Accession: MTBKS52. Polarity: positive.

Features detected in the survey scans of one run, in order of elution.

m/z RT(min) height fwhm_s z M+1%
109.020 18.02 2.1e1 13 - -
136.460 18.02 1.9e1 9 - -
131.974 18.03 2.2e1 10 - -
127.459 18.03 1.5e1 7 - -
425.774 18.03 9.0e0 3 - -
117.932 18.04 2.4e1 11 - -
151.946 18.04 1.0e1 5 - -
263.868 18.05 4.1e1 4 - -
512.828 18.05 2.7e1 5 - -
453.779 18.06 5.4e1 3 - -
275.893 18.07 4.5e1 3 - -
149.955 18.07 2.9e1 8 - -
256.887 18.08 3.1e1 7 - -
136.463 18.08 1.4e1 4 - -
137.989 18.08 1.4e1 5 - -
153.953 18.08 8.9e0 9 - -
171.994 18.09 3.5e1 4 - -
261.878 18.09 1.5e1 5 - -
100.008 18.09 9.3e0 2 - -
134.476 18.09 7.5e0 4 - -
410.783 18.10 1.5e1 5 - -
509.709 18.10 3.4e1 7 - -
117.960 18.10 1.5e1 4 - -
187.965 18.10 1.0e1 6 - -
304.886 18.11 4.1e1 7 - -
101.968 18.11 7.2e0 3 - -
113.907 18.12 9.5e0 5 - -
223.977 18.12 8.1e0 3 - -
480.721 18.13 2.8e1 5 - -
115.964 18.14 4.2e1 6 - -
295.878 18.14 1.0e1 4 - -
453.779 18.15 3.8e1 4 - -
409.791 18.17 1.1e1 5 - -
263.865 18.18 5.0e1 10 - -
303.885 18.18 3.5e1 8 - -
117.935 18.18 2.3e1 7 - -
109.019 18.18 1.1e1 2 - -
145.932 18.19 4.4e1 8 - -
176.970 18.19 1.3e1 4 - -
294.856 18.19 7.3e0 6 - -
145.928 18.20 3.1e1 4 - -
171.992 18.20 2.3e1 4 - -
512.824 18.20 2.1e1 5 - -
288.888 18.21 1.7e1 2 - -
140.955 18.21 2.1e1 7 - -
291.860 18.21 1.8e1 5 - -
238.377 18.21 9.1e0 4 - -
185.981 18.24 2.4e1 5 - -
193.922 18.24 1.7e1 6 - -
299.911 18.24 1.1e1 3 - -
108.961 18.24 1.1e1 5 - -
140.960 18.25 2.1e1 6 - -
147.964 18.25 1.6e1 4 - -
124.958 18.25 8.1e0 8 - -
100.510 18.26 1.8e1 6 - -
363.795 18.27 3.4e1 5 - -
256.893 18.27 2.5e1 2 - -
156.969 18.27 1.5e1 7 - -
112.013 18.27 1.1e1 4 - -
291.875 18.28 1.2e1 6 - -
159.967 18.29 5.1e1 16 - -
276.897 18.30 2.2e1 4 - -
154.999 18.31 5.1e1 9 - -
263.867 18.32 4.2e1 7 - -
100.505 18.33 1.1e1 4 - -
101.962 18.33 9.8e0 10 - -
107.950 18.33 9.1e0 5 - -
131.925 18.34 8.1e0 4 - -
305.901 18.35 1.5e1 6 - -
163.944 18.36 1.3e1 5 - -
108.957 18.36 8.1e0 3 - -
112.961 18.37 2.1e1 4 - -
408.781 18.38 3.4e1 3 - -
235.870 18.38 1.5e1 4 - -
275.873 18.38 1.3e1 4 - -
185.987 18.38 1.6e1 8 - -
100.931 18.39 1.1e1 7 - -
131.973 18.39 1.0e1 3 - -
140.997 18.40 8.1e0 7 - -
112.958 18.41 2.0e1 11 - -
110.017 18.43 1.2e1 6 - -
512.821 18.43 1.0e1 6 - -
102.092 18.43 1.9e1 11 - -
263.868 18.45 3.4e1 11 - -
217.856 18.45 1.3e1 5 - -
408.790 18.46 2.8e1 5 - -
154.966 18.46 2.0e1 5 - -
235.873 18.46 1.3e1 4 - -
111.023 18.48 1.6e1 4 - -
135.941 18.49 2.4e1 5 - -
241.888 18.49 2.1e1 5 - -
244.871 18.49 1.0e1 6 - -
185.983 18.51 1.6e1 5 - -
118.941 18.52 5.3e1 9 - -
140.993 18.52 9.1e0 6 - -
135.946 18.53 3.0e1 6 - -
100.936 18.53 1.7e1 5 - -
102.090 18.53 1.3e1 4 - -
193.921 18.53 1.3e1 4 - -
184.981 18.54 1.0e1 5 - -
